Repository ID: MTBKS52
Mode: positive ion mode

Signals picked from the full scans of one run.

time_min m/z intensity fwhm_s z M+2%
7.70 197.150 8.0e1 4 - -
7.71 161.133 1.7e2 6 - -
7.71 482.210 1.1e2 5 - -
7.76 186.960 5.5e1 6 - -
7.94 549.272 2.1e2 6 1 -
7.95 301.244 5.9e1 6 - -
7.97 638.198 7.0e1 6 - -
7.98 567.284 9.3e1 6 - -
8.02 141.964 5.7e1 37 - -
8.05 130.970 6.4e1 7 - -
8.10 128.956 6.4e1 85 - -
8.16 130.973 6.5e1 6 - -
8.29 158.964 1.4e2 134 - -
8.32 228.193 5.3e1 11 - -
8.36 186.958 6.8e1 4 - -
8.46 130.970 6.1e1 25 - -
8.49 141.964 5.2e1 14 - -
8.51 130.973 7.0e1 13 - -
8.60 128.955 6.1e1 20 - -
8.74 130.970 5.9e1 8 - -
8.85 130.969 5.6e1 5 - -
8.94 141.965 5.3e1 8 - -
8.97 128.959 5.5e1 5 - -
9.08 432.217 1.4e2 9 1 -
9.09 387.162 5.8e2 8 1 -
9.10 409.144 1.6e2 9 - -
9.10 130.972 5.8e1 31 - -
9.12 105.075 8.3e1 8 - -
9.12 404.190 5.6e1 4 - -
9.13 388.167 1.8e2 6 - -
9.13 418.203 1.4e2 10 1 -
9.29 141.963 5.4e1 12 - -
9.39 130.971 5.8e1 61 - -
9.59 141.966 5.8e1 11 1 44
9.63 128.954 5.3e1 8 - -
9.77 128.955 5.6e1 22 - -
9.99 158.964 1.0e2 57 - -
10.05 112.020 6.8e1 35 - -
10.23 337.222 5.1e1 9 - -
10.28 353.254 8.3e1 9 - -
10.30 694.353 5.2e1 5 - -
10.36 699.315 6.4e1 6 - -
10.40 476.251 6.9e1 9 - -
10.41 113.969 6.1e1 78 - -
10.45 518.295 3.9e2 8 1 -
10.55 520.241 5.3e1 6 - -
10.55 699.310 2.5e2 9 1 -
10.55 694.355 1.5e2 8 1 -
10.55 730.234 1.3e2 4 1 25
10.56 353.253 3.0e2 7 1 -
10.57 367.130 5.8e1 9 2 -
10.58 261.219 5.3e1 6 - -
10.62 730.239 9.0e1 5 - -
10.64 476.252 3.5e2 8 - -
10.67 477.257 8.9e1 8 - -
10.69 518.292 1.1e3 8 1 -
10.83 141.965 5.2e1 7 - -
10.93 277.208 2.6e2 8 1 -
11.09 158.963 8.2e1 17 - -
11.10 505.226 5.7e1 7 - -
11.15 333.230 2.0e2 9 - -
11.19 478.267 2.6e2 8 - -
11.24 520.308 9.0e2 8 1 -
11.26 579.248 1.1e2 6 - -
11.30 158.965 7.0e1 18 - -
11.30 522.312 6.7e1 5 - -
11.32 579.241 8.4e1 3 - -
11.33 537.274 5.2e1 10 - -
11.36 141.964 5.5e1 12 - -
11.42 522.257 9.4e1 5 - -
11.43 487.218 3.9e2 9 - -
11.44 259.201 5.3e1 5 - -
11.45 478.264 1.0e3 7 1 8
11.45 469.210 2.1e2 9 - -
11.45 505.227 8.1e1 9 1 -
11.46 333.231 2.1e2 10 - -
11.46 527.207 1.1e2 10 - -
11.46 982.465 6.3e1 4 - -
11.48 488.221 1.1e2 7 1 -
11.48 452.216 6.5e1 8 - -
11.48 334.236 5.3e1 8 - -
11.50 520.304 2.6e3 8 1 8
11.51 335.245 1.3e2 10 - -
11.52 542.291 8.1e1 7 - -
11.53 579.248 1.4e2 7 1 -
11.57 537.271 2.4e2 8 1 -
11.58 158.963 6.7e1 10 - -
11.58 532.323 5.5e1 6 - -
11.59 353.255 2.8e2 8 1 -
11.59 532.314 5.9e1 5 - -
11.64 337.261 5.2e1 8 - -
11.74 141.963 5.2e1 18 - -
11.75 279.225 1.4e2 6 - -
11.75 158.965 6.1e1 43 - -
11.76 522.251 1.2e2 4 - -
11.82 522.255 1.4e2 4 - -
11.82 112.021 1.0e2 100 - -
11.84 496.311 9.4e1 8 - -
11.86 335.243 7.3e1 5 - -
11.87 489.232 8.3e1 8 - -
12.03 141.969 5.9e1 4 - -
12.12 454.270 1.6e2 8 1 -
12.12 579.261 1.1e2 8 - -
12.15 496.311 5.9e2 8 1 7
12.23 522.326 1.5e2 6 1 -
12.30 184.986 5.3e1 22 - -
12.32 139.992 6.4e1 30 - -
12.41 141.964 5.9e1 8 - -
12.52 522.326 4.1e2 7 1 -
12.55 523.324 1.1e2 5 - -
12.72 139.992 6.3e1 20 - -
12.74 141.965 5.3e1 2 - -
12.88 139.991 6.3e1 15 - -
12.90 337.261 1.1e2 8 - -
12.91 184.988 6.0e1 9 - -
13.01 184.983 5.4e1 3 - -
13.17 182.966 5.4e1 4 - -
13.36 139.992 7.9e1 30 - -
13.52 447.227 7.9e1 7 - -
13.53 312.254 6.7e1 9 - -
13.54 465.237 1.2e2 11 - -
13.55 505.231 8.7e1 6 - -
13.55 111.523 5.3e1 3 - -
13.56 311.248 2.8e2 12 - -
13.56 539.163 6.5e1 9 - -
13.67 143.963 6.3e1 13 - -
13.67 100.516 6.1e1 5 - -
13.83 139.992 8.0e1 22 - -
13.89 143.966 5.7e1 4 - -
13.95 184.986 8.0e1 73 - -
14.05 182.967 5.9e1 6 - -
14.12 182.965 6.2e1 13 - -
14.14 279.227 1.4e2 6 - -
14.15 279.224 1.3e2 4 - -
14.16 335.140 6.1e1 5 - -
14.22 733.397 6.0e1 6 - -
14.29 143.964 6.6e1 42 - -
14.37 184.984 7.9e1 6 - -
14.43 537.152 5.4e1 4 - -
14.44 541.160 7.1e1 7 1 -
14.45 539.161 1.7e2 19 - -
14.48 311.249 1.7e2 18 1 -
14.49 465.237 5.1e2 20 1 -
14.49 270.090 1.1e2 19 2 -
14.49 541.153 8.1e1 4 - -
14.50 447.228 5.2e2 19 1 -
14.50 505.227 2.5e2 11 1 -
14.51 184.986 7.8e1 13 - -
14.51 182.967 5.5e1 8 - -
14.52 483.250 5.8e1 7 - -
14.55 537.162 5.9e1 6 - -
14.58 540.168 5.2e1 6 - -
14.59 505.227 1.9e2 8 - -
14.59 311.245 1.2e2 7 - -
14.59 541.162 7.2e1 9 - -
14.61 256.255 6.2e1 5 - -
14.66 637.269 9.5e1 3 - -
14.69 184.984 8.1e1 7 - -
14.73 143.967 6.5e1 4 - -
14.77 141.987 6.1e1 14 - -
14.84 313.264 8.6e1 16 - -
14.84 243.881 6.1e1 17 - -
14.91 507.244 6.0e1 16 - -
14.93 243.882 7.9e1 2 - -
14.97 507.238 6.5e1 15 - -
14.97 223.987 5.3e1 18 - -
14.98 141.984 9.7e1 3 - -
15.01 100.018 5.7e1 10 - -
15.05 243.882 7.6e1 7 - -
15.08 165.990 5.4e1 6 - -
15.10 100.514 2.4e2 44 - -
15.10 143.964 1.2e2 54 - -
15.10 115.971 7.0e1 27 - -
15.11 141.961 1.1e2 3 - -
15.12 186.981 7.4e1 17 - -
15.13 112.522 1.0e2 48 - -
15.15 111.526 1.7e2 44 - -
15.15 141.986 9.9e1 6 - -
15.15 140.998 8.9e1 12 - -
15.15 223.986 6.6e1 25 1 -
15.15 111.020 8.1e2 62 - -
15.17 243.880 6.8e1 17 - -
15.17 165.991 5.4e1 8 - -
15.20 184.986 1.5e2 61 - -
15.20 113.020 1.0e2 43 - -
15.20 145.959 5.6e1 24 - -
15.22 139.991 2.2e2 54 - -
15.22 100.018 7.4e1 40 - -
15.22 113.970 7.2e1 49 - -
15.23 141.966 1.6e2 4 - -
15.25 112.020 4.7e2 54 - -
15.25 110.024 1.0e2 58 - -
15.26 186.981 7.7e1 10 - -
15.26 471.302 6.0e1 10 - -
15.27 562.496 5.1e1 15 - -
15.28 182.969 1.1e2 29 - -
15.28 145.960 5.7e1 20 - -
15.30 165.993 5.4e1 20 - -
15.31 593.234 8.8e1 4 - -
15.32 550.496 5.3e1 7 - -
